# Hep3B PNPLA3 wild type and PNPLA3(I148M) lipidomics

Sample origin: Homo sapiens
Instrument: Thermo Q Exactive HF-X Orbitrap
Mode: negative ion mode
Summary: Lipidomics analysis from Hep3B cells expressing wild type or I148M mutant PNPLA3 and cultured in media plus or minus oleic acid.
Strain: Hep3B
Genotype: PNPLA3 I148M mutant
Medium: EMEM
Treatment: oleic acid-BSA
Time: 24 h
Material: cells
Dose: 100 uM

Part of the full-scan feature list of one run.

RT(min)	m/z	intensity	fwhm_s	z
8.93	830.595	1.1e5	12	-
8.93	715.612	6.7e4	11	-
8.94	780.482	3.2e5	8	1
8.94	455.410	9.8e4	5	-
8.94	1257.729	8.6e4	3	-
8.96	787.522	2.7e5	13	1
8.96	1067.656	6.8e4	6	-
8.96	760.516	5.5e4	4	-
8.96	923.497	5.1e4	7	-
8.98	956.562	1.1e5	6	-
8.98	800.537	6.5e4	17	-
8.98	856.512	5.3e4	8	-
8.98	326.187	5.1e4	11	-
8.99	1354.783	1.5e5	6	1
8.99	720.494	1.2e5	7	-
8.99	758.476	7.3e4	8	-
8.99	706.503	4.8e4	4	-
9.01	758.542	7.0e4	7	-
9.01	359.071	4.8e4	44	-
9.01	368.961	4.7e4	10	-
9.01	834.510	4.5e4	8	-
9.01	401.083	4.1e4	14	-
9.02	356.144	4.8e4	10	-
9.04	718.575	1.2e5	14	-
9.04	219.878	8.1e4	19	-
9.04	815.560	6.1e4	11	-
9.04	378.918	5.0e4	9	-
9.04	446.906	4.4e4	9	-
9.05	771.578	1.2e5	20	-
9.05	220.877	8.0e4	135	-
9.05	857.522	7.1e4	9	-
9.05	805.523	6.1e4	4	-
9.07	222.878	1.4e5	137	-
9.07	275.076	7.0e4	9	-
9.07	348.954	4.6e4	10	-
9.08	869.519	1.7e5	6	1
9.08	783.518	6.7e4	14	-
9.08	816.540	4.4e4	12	-
9.10	760.490	2.1e5	7	1
9.12	704.466	1.3e5	6	1
9.12	224.880	6.8e4	21	-
9.12	316.948	6.4e4	18	-
9.12	1143.645	5.0e4	8	-
9.13	820.567	5.2e4	8	-
9.13	703.590	4.9e4	16	-
9.15	845.534	4.0e5	8	1
9.15	790.485	1.0e5	16	-
9.15	767.487	8.4e4	7	-
9.15	717.536	5.4e4	11	-
9.15	315.254	4.8e4	7	-
9.16	749.599	2.1e5	28	-
9.16	719.573	5.8e4	12	-
9.16	882.481	5.0e4	16	-
9.16	242.176	4.7e4	29	-
9.16	297.162	4.3e4	18	-
9.17	813.491	2.2e5	16	1
9.17	949.512	1.5e5	10	1
9.17	792.539	8.2e4	12	1
9.17	943.496	6.0e4	15	-
9.17	1011.483	5.3e4	15	-
9.17	297.243	4.7e4	39	-
9.17	796.634	4.3e4	15	-
9.19	701.584	3.9e5	24	1
9.19	662.476	1.3e5	14	1
9.19	716.532	1.2e5	9	-
9.19	681.615	1.1e5	10	1
9.19	829.592	1.0e5	21	-
9.19	1446.099	9.0e4	6	-
9.19	784.519	7.0e4	15	-
9.19	745.180	6.6e4	10	-
9.19	875.461	5.2e4	17	-
9.19	243.160	5.0e4	13	-
9.19	271.228	4.5e4	13	-
9.19	256.955	4.1e4	12	-
9.21	791.488	5.3e4	12	-
9.21	387.103	4.9e4	36	-
9.21	735.517	4.3e4	12	-
9.22	875.507	1.0e5	14	-
9.22	863.504	9.6e4	11	-
9.22	858.474	6.3e4	15	-
9.22	842.555	6.3e4	18	-
9.22	802.465	6.1e4	5	-
9.22	302.827	4.7e4	14	-
9.24	815.543	7.8e4	10	-
9.24	775.618	7.0e4	27	1
9.24	1017.501	5.4e4	8	-
9.24	859.532	4.6e4	12	-
9.24	605.451	4.6e4	13	-
9.25	634.445	7.2e4	9	-
9.25	409.311	5.6e4	5	-
9.25	218.878	5.1e4	24	-
9.25	1079.470	4.7e4	9	-
9.25	1447.103	4.6e4	10	-
9.26	898.560	1.6e5	11	-
9.28	657.499	1.6e5	8	1
9.28	559.400	1.3e5	5	-
9.28	846.500	1.2e5	5	-
9.28	868.570	6.1e4	16	-
9.28	737.580	5.6e4	50	-
9.28	629.442	4.9e4	25	-
9.28	812.542	4.2e4	6	-
9.30	1054.653	4.0e5	6	1
9.30	750.605	1.1e5	22	-
9.30	743.487	5.3e4	12	-
9.31	899.564	9.8e4	12	-
9.31	889.521	9.5e4	10	-
9.33	810.533	1.9e5	16	1
9.33	678.471	4.5e4	12	-
9.34	831.502	5.5e4	6	-
9.36	789.528	4.5e4	9	-
9.37	907.492	6.5e4	13	1
9.39	1287.743	8.1e4	7	1
9.39	314.112	5.4e4	24	-
9.39	310.931	4.7e4	44	-
9.40	839.506	2.5e5	8	1
9.40	916.532	9.7e4	14	1
9.40	1086.679	8.9e4	7	1
9.40	918.546	7.4e4	10	-
9.40	486.997	5.4e4	8	-
9.42	754.504	1.5e5	7	1
9.42	885.492	6.8e4	17	-
9.42	696.543	6.1e4	9	-
9.42	901.475	5.5e4	11	-
9.42	748.616	5.0e4	16	-
9.42	783.586	4.6e4	20	-
9.43	836.545	2.0e5	12	1
9.43	771.564	1.8e5	12	-
9.43	786.530	5.8e4	24	-
9.43	731.487	4.8e4	13	-
9.43	229.144	4.1e4	24	-
9.45	689.495	1.6e5	13	1
9.45	846.536	1.1e5	6	1
9.45	782.497	5.4e4	23	-
9.45	924.577	4.4e4	6	-
9.46	817.505	1.9e5	17	1
9.46	661.465	1.4e5	15	-
9.46	952.476	8.0e4	14	1
9.46	794.567	5.2e4	7	-
9.46	1020.463	4.5e4	13	1
9.46	210.969	4.4e4	25	-
9.48	884.489	1.3e5	15	-
9.48	772.566	7.8e4	12	-
9.48	946.459	5.6e4	13	-
9.48	369.338	5.5e4	7	-
9.48	748.883	4.0e4	6	-
9.48	765.504	4.0e4	11	-
9.49	250.964	4.6e4	16	-
9.49	1014.446	4.1e4	10	-
9.51	816.501	3.8e5	16	-
9.51	688.492	3.4e5	18	-
9.51	608.451	9.1e4	8	-
9.51	975.522	8.2e4	6	1
9.51	748.592	7.7e4	9	-
9.51	748.577	6.2e4	9	-
9.51	356.144	4.9e4	25	-
9.52	680.466	9.2e4	6	1
9.52	878.471	7.1e4	15	-
9.52	540.463	6.7e4	7	-
9.52	1020.223	4.8e4	5	-
9.54	828.479	1.9e5	9	1
9.54	756.482	4.9e4	17	-
9.55	721.551	3.2e5	12	-
9.55	706.467	2.3e5	8	1
9.55	896.468	9.2e4	8	-
9.57	564.403	2.8e5	7	1
9.57	818.555	7.6e4	11	1
9.57	870.522	5.6e4	4	-
9.58	733.504	1.8e5	6	1
9.58	892.601	5.5e4	7	-
9.58	820.568	5.0e4	15	-
9.58	966.582	5.0e4	8	-
9.58	629.443	4.5e4	4	-
9.60	660.461	3.8e5	16	-
9.60	722.553	1.5e5	12	1
9.61	935.588	7.4e4	6	1
9.61	652.456	7.1e4	13	-
9.63	874.561	2.4e5	14	1
9.63	730.504	5.6e4	7	-
9.64	212.979	3.3e5	114	-
9.64	1019.222	5.8e4	5	-
9.64	1021.219	4.6e4	9	-
9.64	972.474	4.1e4	6	-
9.66	922.484	6.8e4	8	-
9.66	812.545	4.3e4	5	-
9.67	951.234	1.9e5	6	1
9.67	854.496	1.5e5	7	1
9.67	978.492	8.3e4	14	1
9.67	775.617	7.5e4	8	-
9.67	223.028	7.2e4	5	-
9.67	295.228	6.4e4	6	-
9.69	960.518	5.5e4	10	-
9.70	901.504	7.5e4	6	-
9.70	771.576	7.2e4	9	-
9.70	744.595	5.7e4	7	-
9.70	876.567	4.7e4	14	-
9.70	232.931	4.5e4	11	-
9.72	925.507	3.4e5	6	1
9.72	780.518	1.7e5	7	1
9.72	793.503	1.4e5	8	1
9.72	1339.735	1.3e5	7	1
9.72	1038.660	6.4e4	5	-
9.73	573.416	1.6e5	9	1
9.73	993.494	1.2e5	6	-
9.73	1587.046	6.7e4	6	-
9.73	894.537	5.9e4	9	-
9.73	242.994	4.1e4	11	-
9.75	1225.741	1.6e5	13	1
9.75	804.480	1.5e5	8	-
9.75	1505.059	7.7e4	6	-
9.75	794.555	7.7e4	9	-
9.75	207.088	7.3e4	38	-
9.75	221.878	4.4e4	7	-
9.76	714.508	3.6e5	26	1
9.76	214.496	1.6e5	9	-
9.76	765.576	1.3e5	8	-
9.78	910.504	1.3e5	28	1
9.78	893.536	9.3e4	10	-
9.78	754.465	5.9e4	8	-
9.79	900.575	1.2e5	17	-
9.79	889.517	7.6e4	12	-
9.79	865.522	7.6e4	16	-
9.79	1504.057	6.1e4	9	-
9.81	904.487	1.0e5	21	-
9.81	765.529	8.6e4	16	-
9.81	841.628	8.1e4	25	-
9.81	248.953	6.7e4	12	-
9.82	884.006	1.3e5	3	-
9.82	901.506	8.0e4	5	-
9.82	876.918	7.6e4	5	-
9.82	302.829	7.3e4	13	-
9.82	748.618	7.2e4	6	-
9.84	1768.073	3.9e5	6	1
9.84	1019.508	3.3e5	7	1
9.84	1613.062	2.8e5	6	1
9.84	299.919	2.7e5	16	-
9.84	1087.495	1.5e5	7	1
9.84	891.238	1.3e5	5	-
9.84	875.931	1.3e5	5	-
9.84	967.494	1.3e5	5	-
9.84	1081.479	1.0e5	8	1
9.84	787.475	9.9e4	13	-
9.84	764.607	9.8e4	10	-
9.84	1790.053	8.4e4	4	-
9.84	846.530	7.4e4	10	-
9.84	280.983	6.6e4	50	-
9.84	645.498	6.4e4	5	-
9.85	1013.492	2.1e5	7	1
9.85	884.436	1.9e5	4	-
9.85	1572.084	1.1e5	7	1
9.85	860.590	1.0e5	8	-
9.85	220.883	8.5e4	8	-
9.85	221.135	7.6e4	4	-
9.85	220.889	7.2e4	6	-
9.85	778.542	7.0e4	18	-
9.85	892.258	6.7e4	4	-
9.85	720.457	6.2e4	5	-
9.85	285.207	5.0e4	21	-
9.87	922.611	2.0e5	11	1
9.87	743.595	9.2e4	16	-
9.87	681.615	7.8e4	7	-
9.87	482.335	7.1e4	4	-
9.87	839.618	6.5e4	14	-
9.87	212.910	5.1e4	20	-
9.88	664.477	1.0e5	8	-
9.88	474.286	8.3e4	11	-
9.88	383.353	6.6e4	32	-
9.88	297.162	5.6e4	4	-
9.88	242.994	5.3e4	6	-
9.90	743.634	6.6e4	22	-
9.90	756.519	6.6e4	5	-
9.90	716.517	4.9e4	8	-
9.90	295.228	4.8e4	16	-
9.91	872.468	7.7e4	7	-
9.91	788.478	4.5e4	9	-
9.92	836.543	2.5e5	19	1
9.92	754.464	1.2e5	7	1
9.92	805.483	6.7e4	18	-
9.92	228.905	5.2e4	8	-
9.92	665.480	4.9e4	5	-
9.92	830.596	4.7e4	12	-
9.94	718.482	3.2e5	7	-
9.94	978.490	5.2e4	5	-
9.94	850.487	4.8e4	5	-
9.96	936.520	5.6e4	6	1
9.96	822.452	5.2e4	5	-
9.97	763.562	2.1e5	8	1
9.97	868.532	1.6e5	19	1
9.97	1297.762	1.1e5	12	1
9.97	735.492	6.8e4	13	-
9.97	384.935	5.8e4	6	-
9.97	783.587	4.8e4	10	-
9.99	803.554	1.8e5	12	-
9.99	660.460	4.2e4	5	-
10.00	748.569	1.2e5	10	-
10.00	684.503	6.3e4	6	-
10.00	771.573	5.3e4	12	-
10.00	326.187	4.3e4	5	-
10.01	1110.691	1.0e5	12	1
10.01	966.469	6.0e4	8	-
10.01	1028.441	4.2e4	6	-
10.01	499.436	4.1e4	10	-
10.03	748.488	3.0e5	4	1
10.03	730.548	1.8e5	9	1
10.03	529.390	1.2e5	6	1
10.03	892.468	9.5e4	7	-
10.03	927.522	9.2e4	5	-
10.03	211.097	5.6e4	28	-
10.03	960.453	5.3e4	6	-
10.03	1538.043	4.4e4	9	-
10.05	830.495	3.2e5	9	1
10.05	785.536	2.8e5	6	1
10.05	862.560	1.9e5	14	1
10.05	876.499	1.4e5	7	1
10.05	780.480	1.2e5	13	-
10.05	740.524	1.1e5	11	-
10.05	898.482	1.1e5	8	1
10.05	792.532	6.8e4	6	-
10.05	848.468	4.5e4	13	-
10.05	210.969	4.2e4	10	-
10.05	232.931	4.1e4	14	-
10.05	398.372	4.1e4	14	-
10.06	759.562	3.2e5	14	-
10.06	878.576	9.9e4	14	-
10.06	842.450	4.7e4	8	-
10.06	315.254	4.0e4	7	-
10.08	813.490	1.0e5	17	-
10.08	1022.491	7.4e4	8	-
10.08	846.526	4.5e4	5	-
10.09	954.503	7.1e4	15	1
10.09	206.136	5.0e4	12	-
10.09	845.520	4.7e4	4	-
10.09	269.212	4.3e4	14	-
10.09	226.965	4.1e4	15	-
10.10	1109.695	1.3e5	12	-
10.10	1204.643	9.8e4	7	1
10.10	1063.690	7.6e4	7	-
10.10	879.580	5.7e4	11	-
10.10	581.137	4.9e4	15	-
10.10	817.689	4.5e4	7	-
10.10	206.141	4.5e4	7	-
10.12	960.520	1.4e5	12	1
10.12	1058.641	9.5e4	7	1
10.12	1848.212	7.2e4	6	1
10.12	744.498	6.1e4	7	-
10.12	312.172	4.9e4	8	-
10.14	214.134	1.5e5	138	-
10.14	227.092	6.3e4	12	-
10.14	1604.091	4.8e4	10	-
10.15	210.884	6.4e4	7	-
10.15	329.233	4.9e4	6	-
10.15	454.434	4.6e4	9	-
10.16	242.176	6.2e4	21	-
10.16	264.934	6.1e4	4	-
10.18	895.534	1.4e5	5	1
10.18	987.538	6.5e4	5	-
10.19	791.545	1.0e5	18	-
10.19	486.997	5.1e4	11	-
10.19	1630.104	4.5e4	5	1
10.21	871.534	1.9e5	9	1
10.21	838.540	9.7e4	6	-
10.21	440.419	4.4e4	16	-
10.22	918.548	3.7e5	11	1
10.22	1542.050	1.3e5	9	1
10.22	248.953	6.5e4	22	-
10.22	736.135	5.3e4	4	-
10.22	283.191	4.5e4	13	-
10.24	735.581	2.0e5	23	-
10.24	872.468	1.6e5	7	1
10.24	866.449	9.5e4	8	-
10.24	1516.035	8.9e4	5	1
10.24	344.979	8.5e4	74	-
10.24	329.032	7.5e4	8	-
10.24	313.238	7.5e4	9	-
10.24	839.616	5.3e4	6	-
10.24	495.478	4.8e4	21	-
10.25	813.550	2.5e5	13	-
10.25	986.534	9.9e4	15	-
10.25	736.860	7.6e4	6	-
10.25	730.698	5.8e4	6	-
10.29	708.518	1.4e5	11	-
10.29	1568.071	1.2e5	7	-
10.29	1500.003	1.1e5	8	-
10.29	920.553	7.2e4	9	-
10.29	233.930	5.5e4	23	-
10.30	681.616	6.4e4	17	-
10.31	674.477	1.3e5	17	-
10.31	762.110	1.1e5	8	-
10.33	1526.021	3.2e5	5	1
10.33	898.482	2.8e5	10	1
10.33	892.466	2.6e5	7	1
10.33	815.507	2.2e5	10	1
10.33	214.497	2.0e5	17	-
10.33	815.651	2.0e5	16	-
10.33	762.125	1.6e5	8	-
10.33	966.469	1.4e5	4	-
10.33	694.481	1.1e5	4	-
10.33	481.462	9.9e4	26	-
10.33	482.335	9.3e4	11	-
10.33	1569.075	8.9e4	8	-
10.33	814.559	6.8e4	11	-
